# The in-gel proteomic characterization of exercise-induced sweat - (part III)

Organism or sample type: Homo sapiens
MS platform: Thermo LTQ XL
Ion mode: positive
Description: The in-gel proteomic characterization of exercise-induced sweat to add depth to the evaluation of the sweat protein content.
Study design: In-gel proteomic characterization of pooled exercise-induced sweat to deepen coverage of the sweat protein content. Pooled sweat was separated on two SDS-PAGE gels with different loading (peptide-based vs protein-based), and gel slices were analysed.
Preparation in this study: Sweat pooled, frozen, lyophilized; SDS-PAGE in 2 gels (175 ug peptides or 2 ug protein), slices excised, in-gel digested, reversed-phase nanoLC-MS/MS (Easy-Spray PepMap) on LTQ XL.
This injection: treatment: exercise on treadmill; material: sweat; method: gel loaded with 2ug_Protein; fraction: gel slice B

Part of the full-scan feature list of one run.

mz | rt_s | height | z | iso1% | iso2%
676.846 | 774 | 1.4e4 | - | - | -
853.781 | 774 | 1.3e4 | - | - | -
989.756 | 774 | 1.3e4 | - | - | -
1114.726 | 774 | 1.2e4 | - | - | -
1228.711 | 774 | 1.2e4 | - | - | -
730.899 | 774 | 1.1e4 | - | - | -
570.826 | 774 | 1.0e4 | - | - | -
810.824 | 774 | 1.0e4 | - | - | -
859.807 | 774 | 9.4e3 | - | - | -
854.812 | 774 | 9.1e3 | - | - | -
1250.700 | 774 | 9.0e3 | - | - | -
883.802 | 774 | 8.8e3 | - | - | -
706.839 | 774 | 8.4e3 | - | - | -
964.902 | 774 | 8.0e3 | - | - | -
425.946 | 774 | 7.5e3 | - | - | -
1109.764 | 774 | 7.3e3 | - | - | -
639.831 | 774 | 7.3e3 | - | - | -
1068.799 | 774 | 6.6e3 | - | - | -
392.908 | 774 | 6.6e3 | - | - | -
544.855 | 774 | 6.5e3 | - | - | -
452.901 | 774 | 6.4e3 | - | - | -
794.813 | 774 | 6.4e3 | - | - | -
696.929 | 774 | 6.3e3 | - | - | -
486.876 | 774 | 6.2e3 | - | - | -
521.866 | 774 | 6.1e3 | - | - | -
662.858 | 774 | 6.0e3 | - | - | -
448.912 | 774 | 6.0e3 | - | - | -
736.800 | 774 | 5.9e3 | - | - | -
481.876 | 774 | 5.7e3 | - | - | -
1086.765 | 774 | 5.6e3 | - | - | -
969.855 | 774 | 5.6e3 | - | - | -
964.810 | 774 | 5.5e3 | - | - | -
496.844 | 774 | 5.5e3 | - | - | -
1124.761 | 774 | 5.4e3 | - | - | -
603.822 | 774 | 5.4e3 | - | - | -
867.827 | 774 | 5.3e3 | - | - | -
793.816 | 774 | 5.1e3 | - | - | -
972.769 | 774 | 5.1e3 | - | - | -
1006.789 | 774 | 5.0e3 | - | - | -
598.832 | 774 | 4.8e3 | - | - | -
557.888 | 774 | 4.8e3 | - | - | -
977.751 | 774 | 4.3e3 | - | - | -
668.829 | 774 | 3.9e3 | - | - | -
828.779 | 774 | 3.8e3 | - | - | -
778.841 | 774 | 3.7e3 | - | - | -
946.800 | 781 | 1.7e4 | 1 | 35 | 27
1234.727 | 781 | 1.5e4 | - | - | -
580.863 | 781 | 1.2e4 | - | - | -
540.871 | 781 | 1.2e4 | - | - | -
850.831 | 781 | 1.1e4 | - | - | -
412.908 | 781 | 9.0e3 | - | - | -
701.884 | 781 | 8.2e3 | - | - | -
845.788 | 781 | 8.0e3 | - | - | -
578.844 | 781 | 8.0e3 | - | - | -
569.825 | 781 | 7.8e3 | - | - | -
849.846 | 781 | 7.3e3 | - | - | -
564.866 | 781 | 7.2e3 | - | - | -
911.780 | 781 | 6.8e3 | - | - | -
823.764 | 781 | 6.6e3 | - | - | -
886.762 | 781 | 6.4e3 | - | - | -
952.818 | 781 | 6.4e3 | - | - | -
1370.701 | 781 | 6.1e3 | - | - | -
825.829 | 781 | 5.9e3 | - | - | -
440.911 | 781 | 5.9e3 | - | - | -
892.775 | 781 | 5.8e3 | - | - | -
1150.696 | 781 | 5.6e3 | - | - | -
522.864 | 781 | 5.5e3 | - | - | -
747.828 | 781 | 5.0e3 | - | - | -
725.864 | 781 | 4.3e3 | - | - | -
704.802 | 781 | 3.9e3 | - | - | -
884.762 | 789 | 1.7e4 | - | - | -
620.827 | 789 | 1.4e4 | - | - | -
716.836 | 789 | 1.4e4 | - | - | -
718.834 | 789 | 1.4e4 | - | - | -
498.827 | 789 | 1.3e4 | - | - | -
628.784 | 789 | 1.3e4 | - | - | -
890.779 | 789 | 1.2e4 | - | - | -
614.809 | 789 | 9.6e3 | - | - | -
731.856 | 789 | 9.4e3 | - | - | -
1080.748 | 789 | 9.0e3 | - | - | -
900.735 | 789 | 8.6e3 | - | - | -
1108.710 | 789 | 8.5e3 | - | - | -
578.805 | 789 | 8.4e3 | - | - | -
960.779 | 789 | 7.8e3 | - | - | -
545.894 | 789 | 7.6e3 | - | - | -
684.856 | 789 | 7.5e3 | - | - | -
756.805 | 789 | 7.3e3 | - | - | -
775.805 | 789 | 6.8e3 | - | - | -
1004.757 | 789 | 6.5e3 | - | - | -
982.773 | 789 | 6.4e3 | - | - | -
595.908 | 789 | 5.5e3 | - | - | -
871.791 | 789 | 5.1e3 | - | - | -
791.780 | 789 | 5.0e3 | - | - | -
595.845 | 789 | 4.5e3 | - | - | -
728.789 | 789 | 4.5e3 | - | - | -
579.901 | 789 | 4.3e3 | - | - | -
354.895 | 789 | 3.7e3 | - | - | -
509.873 | 796 | 1.6e4 | - | - | -
770.775 | 796 | 9.4e3 | - | - | -
421.002 | 796 | 8.9e3 | - | - | -
530.879 | 796 | 7.9e3 | - | - | -
1125.731 | 796 | 7.9e3 | - | - | -
584.834 | 796 | 6.7e3 | - | - | -
917.798 | 796 | 5.9e3 | - | - | -
732.808 | 796 | 5.7e3 | - | - | -
763.798 | 796 | 5.5e3 | - | - | -
713.793 | 796 | 5.5e3 | - | - | -
480.859 | 796 | 5.0e3 | - | - | -
500.824 | 796 | 4.7e3 | - | - | -
689.829 | 804 | 1.5e4 | - | - | -
484.851 | 804 | 1.3e4 | - | - | -
428.890 | 804 | 1.0e4 | - | - | -
807.798 | 804 | 9.0e3 | - | - | -
472.911 | 804 | 8.7e3 | - | - | -
627.821 | 804 | 7.8e3 | - | - | -
642.870 | 804 | 7.8e3 | - | - | -
1036.711 | 804 | 7.3e3 | - | - | -
868.782 | 804 | 7.0e3 | - | - | -
875.745 | 804 | 6.7e3 | - | - | -
714.779 | 804 | 6.4e3 | - | - | -
691.812 | 804 | 6.3e3 | - | - | -
645.789 | 804 | 5.6e3 | - | - | -
818.839 | 804 | 5.3e3 | - | - | -
783.777 | 804 | 5.1e3 | - | - | -
559.938 | 804 | 5.0e3 | - | - | -
829.780 | 804 | 4.8e3 | - | - | -
525.847 | 804 | 4.4e3 | - | - | -
795.872 | 804 | 4.1e3 | - | - | -
452.863 | 804 | 4.1e3 | - | - | -
352.897 | 811 | 1.4e4 | - | - | -
439.865 | 811 | 1.2e4 | - | - | -
860.784 | 811 | 1.2e4 | - | - | -
781.822 | 811 | 1.1e4 | - | - | -
451.871 | 811 | 1.1e4 | - | - | -
985.825 | 811 | 1.1e4 | - | - | -
379.916 | 811 | 1.0e4 | - | - | -
376.899 | 811 | 9.4e3 | - | - | -
937.754 | 811 | 7.9e3 | - | - | -
764.760 | 811 | 7.7e3 | - | - | -
760.822 | 811 | 7.1e3 | - | - | -
625.782 | 811 | 6.8e3 | - | - | -
713.820 | 811 | 6.6e3 | - | - | -
836.796 | 811 | 6.6e3 | - | - | -
1121.793 | 811 | 5.9e3 | - | - | -
674.811 | 811 | 5.6e3 | - | - | -
702.824 | 811 | 5.0e3 | - | - | -
1119.713 | 811 | 4.7e3 | - | - | -
1163.669 | 811 | 4.5e3 | - | - | -
722.773 | 811 | 4.4e3 | - | - | -
723.802 | 818 | 1.4e4 | - | - | -
859.774 | 818 | 1.3e4 | - | - | -
634.802 | 818 | 1.0e4 | - | - | -
557.830 | 818 | 9.3e3 | - | - | -
469.864 | 818 | 8.9e3 | - | - | -
700.866 | 818 | 7.1e3 | - | - | -
363.907 | 818 | 6.7e3 | - | - | -
666.854 | 818 | 6.1e3 | - | - | -
781.761 | 818 | 6.0e3 | 1 | 71 | -
448.846 | 818 | 5.5e3 | - | - | -
642.830 | 818 | 5.3e3 | - | - | -
980.868 | 818 | 4.4e3 | - | - | -
512.873 | 818 | 4.1e3 | - | - | -
725.785 | 818 | 4.0e3 | - | - | -
567.832 | 818 | 4.0e3 | - | - | -
431.916 | 826 | 1.3e4 | - | - | -
362.853 | 826 | 9.8e3 | - | - | -
705.802 | 826 | 9.7e3 | - | - | -
515.890 | 826 | 8.1e3 | - | - | -
685.874 | 826 | 5.9e3 | - | - | -
628.857 | 826 | 5.7e3 | - | - | -
874.742 | 826 | 5.4e3 | - | - | -
626.842 | 826 | 5.2e3 | - | - | -
590.878 | 826 | 3.4e3 | - | - | -
665.806 | 833 | 1.1e4 | - | - | -
615.828 | 833 | 8.1e3 | - | - | -
587.790 | 833 | 5.3e3 | - | - | -
506.857 | 833 | 5.0e3 | - | - | -
462.971 | 833 | 4.2e3 | - | - | -
490.888 | 833 | 3.3e3 | - | - | -
671.824 | 841 | 1.2e4 | - | - | -
547.842 | 841 | 5.9e3 | - | - | -
653.819 | 841 | 5.3e3 | - | - | -
496.879 | 841 | 5.2e3 | - | - | -
530.834 | 841 | 4.5e3 | - | - | -
366.931 | 841 | 4.3e3 | - | - | -
364.890 | 841 | 4.3e3 | - | - | -
431.857 | 841 | 3.5e3 | - | - | -
416.900 | 848 | 1.7e4 | - | - | -
683.817 | 848 | 5.9e3 | - | - | -
738.768 | 848 | 4.7e3 | - | - | -
480.893 | 848 | 4.4e3 | - | - | -
448.873 | 848 | 4.1e3 | - | - | -
697.783 | 848 | 3.6e3 | - | - | -
434.883 | 848 | 3.6e3 | - | - | -
801.781 | 856 | 1.4e4 | 1 | 41 | -
442.829 | 856 | 6.5e3 | - | - | -
390.926 | 856 | 5.1e3 | - | - | -
739.778 | 856 | 5.1e3 | - | - | -
619.806 | 856 | 4.4e3 | - | - | -
533.851 | 856 | 4.0e3 | - | - | -
